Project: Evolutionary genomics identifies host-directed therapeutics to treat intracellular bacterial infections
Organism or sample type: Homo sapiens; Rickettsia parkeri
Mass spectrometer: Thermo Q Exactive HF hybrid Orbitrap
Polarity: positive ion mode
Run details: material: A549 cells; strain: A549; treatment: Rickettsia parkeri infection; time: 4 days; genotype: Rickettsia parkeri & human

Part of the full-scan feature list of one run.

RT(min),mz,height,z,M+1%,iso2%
10.07,214.6398,2.2e5,-,-,-
10.08,444.7321,4.7e5,2,46,-
10.08,200.6368,2.4e5,-,-,-
10.09,61.0398,7.9e5,-,-,-
10.09,347.2287,4.5e5,-,-,-
10.09,462.2620,4.0e5,2,45,-
10.09,632.8106,2.3e5,2,69,-
10.10,590.0893,1.3e6,1,21,-
10.10,444.0315,6.0e5,-,-,-
10.10,669.8672,4.8e5,2,71,-
10.10,439.8933,3.8e5,-,-,-
10.10,389.1316,2.8e5,-,-,-
10.10,94.0450,5.0e5,-,-,-
10.10,669.6166,3.6e5,2,132,-
10.10,214.0699,2.3e5,-,-,-
10.11,449.0631,2.7e5,-,-,-
10.12,153.0327,2.5e6,1,6,-
10.12,654.0604,8.1e5,1,18,-
10.12,82.5371,6.7e5,-,-,-
10.12,203.0065,6.2e5,1,10,15
10.12,355.0187,6.0e5,-,-,-
10.12,265.0155,5.9e5,1,26,27
10.12,77.0390,4.6e5,-,-,-
10.12,214.0318,2.4e5,-,-,-
10.12,207.9855,5.2e5,-,-,-
10.13,169.0457,1.3e6,1,16,14
10.13,152.0387,6.4e5,-,-,-
10.14,192.0617,6.2e5,-,-,-
10.14,214.1014,6.3e5,-,-,-
10.15,284.1715,1.3e6,1,13,-
10.15,293.1354,3.5e5,-,-,-
10.15,312.1775,2.8e5,-,-,-
10.15,733.1050,2.5e5,1,32,-
10.16,635.1271,1.3e6,1,42,29
10.16,355.0738,1.0e6,-,-,-
10.16,68.1274,8.3e5,-,-,-
10.16,179.0484,7.8e5,-,-,-
10.16,318.0677,6.9e5,2,28,-
10.16,243.0739,5.4e5,-,-,-
10.16,68.1286,4.9e5,-,-,-
10.16,624.1435,4.8e5,2,56,-
10.16,308.0914,4.2e5,-,-,-
10.16,153.2870,3.4e5,-,-,-
10.16,280.6736,3.0e5,-,-,-
10.16,218.1863,2.7e5,-,-,-
10.16,153.2910,2.6e5,-,-,-
10.17,166.1136,6.9e5,2,14,-
10.17,303.2137,4.9e5,-,-,-
10.17,750.0728,3.2e5,3,135,-
10.17,455.2542,2.7e5,2,51,-
10.17,146.1651,8.9e5,1,11,-
10.17,423.2327,3.3e5,-,-,-
10.18,216.6317,2.7e5,-,-,-
10.18,152.1106,2.5e5,-,-,-
10.19,118.0862,1.4e6,-,-,-
10.19,556.1374,2.2e5,-,-,-
10.19,383.5295,5.6e5,2,44,-
10.20,214.0799,7.9e5,-,-,-
10.20,214.0701,2.3e5,-,-,-
10.21,275.2077,4.1e5,-,-,-
10.22,487.2133,4.8e5,-,-,-
10.22,425.0442,8.8e5,-,-,-
10.22,180.6212,2.3e5,-,-,-
10.23,363.8526,2.7e5,3,44,-
10.23,438.9005,2.6e5,3,56,-
10.23,249.0540,2.6e5,-,-,-
10.23,460.9492,2.3e5,-,-,-
10.24,404.0248,3.7e5,-,-,-
10.24,403.9992,1.2e6,-,-,-
10.24,93.0738,1.0e6,-,-,-
10.24,444.0315,8.2e5,-,-,-
10.24,680.9994,5.3e5,-,-,-
10.24,606.0846,5.0e5,-,-,-
10.24,358.0297,4.5e5,-,-,-
10.25,97.0284,2.9e5,-,-,-
10.25,567.2935,2.7e5,2,70,-
10.26,581.0415,1.0e6,1,19,-
10.26,66.4507,3.7e5,-,-,-
10.26,214.0307,2.7e5,-,-,-
10.27,617.9482,3.3e5,-,-,-
10.27,603.0091,1.1e6,1,33,19
10.27,618.0733,3.7e5,-,-,-
10.27,618.1989,3.5e5,-,-,-
10.27,552.2883,2.7e5,3,82,-
10.28,214.1452,3.2e5,-,-,-
10.29,823.4286,5.9e5,3,85,-
10.29,111.0095,5.3e5,-,-,-
10.29,706.2262,4.9e5,-,-,-
10.29,129.0200,4.7e5,-,-,-
10.29,706.3685,4.3e5,-,-,-
10.29,484.6611,2.3e5,-,-,-
10.29,123.0403,8.7e5,-,-,-
10.29,94.0451,7.6e5,-,-,-
10.29,155.0301,6.6e5,-,-,-
10.29,823.5951,4.8e5,2,51,-
10.29,705.9394,3.6e5,-,-,-
10.29,565.1031,3.6e5,3,60,-
10.29,823.9285,3.5e5,-,-,-
10.29,82.0138,2.7e5,-,-,-
10.29,566.9982,2.7e5,-,-,-
10.29,484.5182,2.3e5,-,-,-
10.29,794.4125,2.2e5,-,-,-
10.30,706.0827,4.1e5,-,-,-
10.30,594.9927,2.9e5,-,-,-
10.30,484.8047,2.2e5,-,-,-
10.31,371.0136,2.9e5,-,-,-
10.31,353.0033,2.2e5,-,-,-
10.34,640.0450,5.8e5,1,21,-
10.34,587.6185,3.5e5,3,82,-
10.34,706.5122,2.3e5,-,-,-
10.37,828.0888,7.6e5,3,84,-
10.37,827.9221,5.9e5,3,176,-
10.37,710.0772,3.7e5,-,-,-
10.37,710.2199,2.5e5,-,-,-
10.37,710.3640,2.3e5,-,-,-
10.39,61.0398,9.5e5,-,-,-
10.39,827.7545,2.2e5,-,-,-
10.40,709.9346,3.4e5,-,-,-
10.41,709.7918,2.5e5,-,-,-
10.41,358.0297,1.4e6,1,8,-
10.44,125.9862,2.5e6,-,-,-
10.47,118.0862,1.4e6,-,-,-
10.47,214.0702,3.0e5,-,-,-
10.48,508.0029,3.7e5,-,-,-
10.48,214.1478,2.8e5,-,-,-
10.48,842.1160,2.4e5,-,-,-
10.48,606.9197,8.3e5,-,-,-
10.48,623.9462,6.8e5,-,-,-
10.50,95.0491,1.4e6,-,-,-
10.52,218.9840,2.4e5,-,-,-
10.53,100.0757,2.0e6,-,-,-
10.53,143.9968,6.2e5,-,-,-
10.53,600.9191,3.1e5,-,-,-
10.53,185.0232,2.6e5,-,-,-
10.55,84.9597,8.0e5,-,-,-
10.55,841.7843,2.3e5,-,-,-
10.56,61.0398,9.9e5,-,-,-
10.56,74.0964,1.1e6,-,-,-
10.57,214.0332,2.9e5,-,-,-
10.58,214.0799,9.2e5,-,-,-
10.58,214.0702,2.6e5,-,-,-
10.58,841.7824,4.1e5,-,-,-
10.60,74.0964,1.3e6,-,-,-
10.60,841.6996,2.7e5,-,-,-
10.60,841.9509,2.3e5,-,-,-
10.63,106.0863,1.1e6,-,-,-
10.63,196.1780,2.3e5,-,-,-
10.64,214.0989,1.0e6,-,-,-
10.65,214.1086,3.0e5,-,-,-
10.67,214.1448,3.0e5,-,-,-
10.67,841.6164,2.3e5,3,166,-
10.67,61.0398,9.6e5,-,-,-
10.67,214.1012,9.0e5,-,-,-
10.68,100.0756,1.8e6,-,-,-
10.68,456.6344,3.0e5,-,-,-
10.71,100.0757,1.9e6,-,-,-
10.72,100.0757,1.9e6,-,-,-
10.72,118.0862,1.8e6,-,-,-
10.72,93.0738,1.1e6,-,-,-
10.72,88.0757,1.0e6,1,7,-
10.72,114.0914,9.2e5,-,-,-
10.72,537.6611,6.4e5,2,44,-
10.73,74.0964,1.2e6,-,-,-
10.74,842.0342,3.0e5,-,-,-
10.75,95.0491,1.6e6,-,-,-
10.77,599.1651,1.0e6,2,46,-
10.78,95.0491,1.5e6,-,-,-
10.81,841.8673,2.9e5,-,-,-
10.82,74.0964,1.2e6,1,5,-
10.86,91.0542,2.6e5,-,-,-
10.86,95.0493,1.7e6,-,-,-
10.89,214.1442,2.6e5,-,-,-
10.91,841.7828,3.4e5,-,-,-
10.92,841.5331,2.5e5,-,-,-
10.93,88.0757,1.1e6,-,-,-
10.93,93.0738,1.0e6,-,-,-
10.93,74.0600,7.6e5,-,-,-
10.96,95.0491,1.8e6,-,-,-
10.97,100.0757,2.1e6,-,-,-
10.97,88.0757,1.2e6,-,-,-
10.97,74.0964,1.1e6,-,-,-
11.00,841.6995,2.2e5,-,-,-
11.01,74.0964,1.2e6,-,-,-
11.02,88.0757,1.2e6,-,-,-
11.04,198.1764,2.2e5,-,-,-
11.05,88.0757,1.3e6,-,-,-
11.09,214.1473,3.5e5,-,-,-
11.11,841.8693,2.7e5,-,-,-
11.15,74.0965,1.1e6,-,-,-
11.17,88.0757,1.5e6,-,-,-
11.17,138.9953,3.1e5,-,-,-
11.18,100.0757,2.1e6,-,-,-
11.18,64.0159,9.8e5,-,-,-
11.18,129.1386,7.3e5,1,9,-
11.18,113.9637,7.1e5,-,-,-
11.18,236.0716,4.1e5,-,-,-
11.18,164.9300,3.8e5,-,-,-
11.18,90.9767,3.0e5,-,-,-
11.18,214.0300,3.0e5,-,-,-
11.18,97.9688,2.4e5,-,-,-
11.18,154.9902,2.3e5,-,-,-
11.18,118.0862,2.0e6,-,-,-
11.18,114.0914,1.0e6,-,-,-
11.18,214.1445,3.0e5,-,-,-
11.20,214.0332,3.9e5,-,-,-
11.23,74.0964,1.2e6,-,-,-
11.23,93.0738,1.1e6,-,-,-
11.26,95.0492,2.0e6,-,-,-
11.26,88.0757,1.6e6,-,-,-
11.29,100.0757,2.1e6,-,-,-
11.29,95.0492,2.1e6,-,-,-
11.29,61.0398,1.3e6,-,-,-
11.29,74.0601,8.6e5,-,-,-
11.31,74.0964,1.2e6,-,-,-
11.34,214.1437,2.3e5,-,-,-
11.36,88.0757,1.8e6,-,-,-
11.37,95.0491,2.3e6,-,-,-
11.37,74.0964,1.3e6,-,-,-
11.37,74.0600,9.3e5,-,-,-
11.38,125.9862,3.9e5,-,-,-
11.40,88.0757,1.7e6,-,-,-
11.41,95.0491,2.2e6,-,-,-
11.42,61.0398,1.3e6,-,-,-
11.45,74.0964,1.3e6,-,-,-
11.47,214.1085,3.9e5,-,-,-
11.48,124.0586,4.7e5,-,-,-
11.49,74.0600,8.9e5,-,-,-
11.49,142.0038,2.4e5,-,-,-
11.50,90.0549,4.4e5,-,-,-
11.53,214.9726,2.5e5,-,-,-
11.53,213.2115,2.5e5,-,-,-
11.53,74.0600,1.0e6,-,-,-
11.54,88.0757,2.1e6,-,-,-
11.55,142.0036,2.2e5,-,-,-
11.57,214.0698,3.1e5,-,-,-
11.58,88.0757,2.2e6,-,-,-
11.62,77.0390,7.2e5,-,-,-
11.62,214.0339,3.6e5,-,-,-
11.62,105.0447,2.4e5,-,-,-
11.62,74.0964,1.3e6,-,-,-
11.62,90.0549,4.8e5,-,-,-
11.63,119.0685,5.1e5,-,-,-
11.64,114.0913,1.1e6,-,-,-
11.65,74.0964,1.3e6,-,-,-
11.67,214.0699,3.3e5,-,-,-
11.67,74.0964,1.2e6,-,-,-
11.69,74.0964,1.3e6,-,-,-
11.71,95.0491,2.5e6,-,-,-
11.71,841.7013,3.8e5,-,-,-
11.71,214.0305,3.4e5,-,-,-
11.73,203.2231,4.8e5,-,-,-
11.73,841.6170,2.9e5,-,-,-
11.74,61.0398,1.4e6,-,-,-
11.76,100.0757,2.2e6,-,-,-
11.76,74.0964,1.1e6,-,-,-
11.76,214.1478,4.2e5,-,-,-
11.76,95.0491,2.4e6,-,-,-
11.79,74.0964,1.2e6,-,-,-
11.80,842.0326,3.5e5,-,-,-
11.80,86.0600,2.8e5,-,-,-
11.81,74.0600,9.1e5,-,-,-
11.82,61.0398,1.5e6,-,-,-
11.82,841.8679,4.8e5,-,-,-
11.82,841.9504,4.6e5,-,-,-
11.84,842.1170,3.1e5,-,-,-
11.84,142.0036,2.3e5,-,-,-
11.85,74.0964,1.3e6,-,-,-
11.85,198.1764,2.3e5,-,-,-
11.87,95.0491,2.1e6,-,-,-
11.88,214.1461,3.8e5,-,-,-
11.89,841.7841,5.5e5,-,-,-
11.89,100.0757,2.2e6,-,-,-
11.89,88.0757,1.9e6,-,-,-
11.89,74.0964,1.2e6,-,-,-
11.89,114.0913,1.1e6,-,-,-
11.89,74.0600,7.8e5,-,-,-
11.89,841.7006,4.6e5,-,-,-
11.91,214.1117,2.4e5,-,-,-
11.92,95.0491,2.0e6,-,-,-
11.92,61.0398,1.4e6,-,-,-
11.95,74.0964,1.2e6,-,-,-
11.98,95.0491,1.9e6,-,-,-
11.98,841.9513,3.1e5,-,-,-
11.98,61.0399,1.3e6,-,-,-
